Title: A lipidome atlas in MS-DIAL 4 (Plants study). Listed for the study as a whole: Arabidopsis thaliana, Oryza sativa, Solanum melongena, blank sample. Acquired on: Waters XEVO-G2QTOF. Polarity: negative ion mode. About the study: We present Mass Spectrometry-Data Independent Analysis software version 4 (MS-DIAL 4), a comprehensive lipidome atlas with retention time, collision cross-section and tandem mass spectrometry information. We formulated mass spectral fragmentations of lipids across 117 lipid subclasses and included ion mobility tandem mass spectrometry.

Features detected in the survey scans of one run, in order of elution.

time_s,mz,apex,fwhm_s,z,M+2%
163,110.036,3.6e2,3,-,-
164,853.510,4.8e2,4,-,-
164,996.559,4.8e2,4,-,-
164,1067.559,3.6e2,3,-,-
164,1087.505,3.1e2,3,-,-
164,867.523,3.0e2,3,-,-
164,1082.567,5.5e2,4,-,-
164,1051.601,5.1e2,3,-,-
164,989.544,4.5e2,6,-,-
164,1085.507,3.0e2,3,-,-
164,1053.591,2.5e2,4,-,-
165,951.570,4.3e2,5,-,-
165,142.884,4.0e2,3,-,-
166,985.533,3.0e2,1,-,-
166,1111.533,4.2e2,2,-,-
166,1112.562,3.8e2,2,-,-
166,999.588,4.9e2,5,-,-
166,669.454,3.2e2,6,-,-
167,1071.522,2.8e2,2,-,-
167,854.531,3.2e2,2,-,-
167,833.498,3.1e2,4,-,-
167,101.936,4.4e2,2,-,-
167,695.464,3.2e2,4,-,-
168,999.575,3.0e2,2,-,-
168,148.051,3.4e2,1,-,-
168,758.467,2.8e2,2,-,-
168,199.811,2.7e2,3,-,-
168,129.936,2.5e2,4,-,-
168,159.976,6.2e2,5,-,-
168,299.866,3.5e2,1,-,-
169,830.489,3.5e2,2,-,-
169,322.716,3.1e2,4,-,-
169,918.571,3.1e2,2,-,-
169,760.481,7.0e2,3,-,-
169,102.931,4.6e2,1,-,-
169,357.878,2.4e2,2,-,-
169,221.845,5.7e2,1,-,-
170,195.812,5.0e2,6,-,-
170,693.468,3.8e2,3,-,-
170,115.920,2.6e2,2,-,-
170,995.569,3.1e2,2,-,-
170,200.860,2.8e2,2,-,-
170,259.822,2.7e2,2,-,-
170,113.035,2.6e2,1,-,-
170,757.471,6.8e2,5,-,-
170,853.535,3.5e2,2,-,-
170,755.436,2.7e2,2,-,-
170,852.511,2.6e2,2,-,-
170,136.054,2.5e2,1,-,-
170,144.881,3.7e2,4,-,-
170,825.504,3.3e2,1,-,-
171,695.467,5.5e2,4,1,-
171,146.939,3.4e2,1,-,-
171,322.709,2.5e2,2,-,-
171,134.035,3.6e2,1,-,-
171,695.482,2.7e2,3,-,-
171,774.451,4.7e2,3,-,-
171,199.806,3.0e2,5,-,-
171,299.868,2.8e2,4,-,-
171,538.422,2.8e2,2,-,-
171,106.042,3.3e2,5,-,-
171,110.037,3.1e2,2,-,-
172,669.449,3.6e2,3,-,-
172,221.845,6.0e2,3,-,-
172,696.474,3.2e2,3,-,-
173,836.524,6.4e2,3,-,-
173,124.051,3.3e2,5,-,-
173,757.460,2.9e2,2,-,-
173,903.482,2.6e2,1,-,-
173,197.809,6.9e2,4,-,-
173,868.512,4.8e2,3,-,-
173,950.503,3.2e2,1,-,-
173,776.489,2.8e2,3,-,-
174,850.542,4.0e2,1,-,-
174,116.927,4.0e2,5,-,-
174,315.835,3.7e2,2,-,-
174,317.830,3.8e2,2,-,-
174,805.506,3.8e2,1,-,-
174,775.480,5.6e2,4,-,-
174,122.038,3.6e2,2,-,-
174,869.508,2.6e2,3,-,-
175,997.574,4.8e2,3,-,-
175,400.156,4.5e2,2,-,-
175,200.856,4.2e2,2,-,-
175,966.490,3.5e2,3,-,-
175,127.053,2.8e2,2,-,-
175,1015.584,6.0e2,3,-,-
175,594.396,3.9e2,2,-,-
175,110.037,3.3e2,3,-,-
175,759.478,3.2e2,3,-,-
175,101.933,5.9e2,6,-,-
175,840.541,5.4e2,5,-,-
175,124.050,3.7e2,6,-,-
175,416.082,3.7e2,2,-,-
175,757.470,2.8e2,3,-,-
175,1005.543,2.8e2,2,-,-
175,401.151,2.5e2,2,-,-
175,594.389,4.7e2,1,-,-
175,967.494,2.5e2,2,-,-
176,613.398,4.4e2,2,-,-
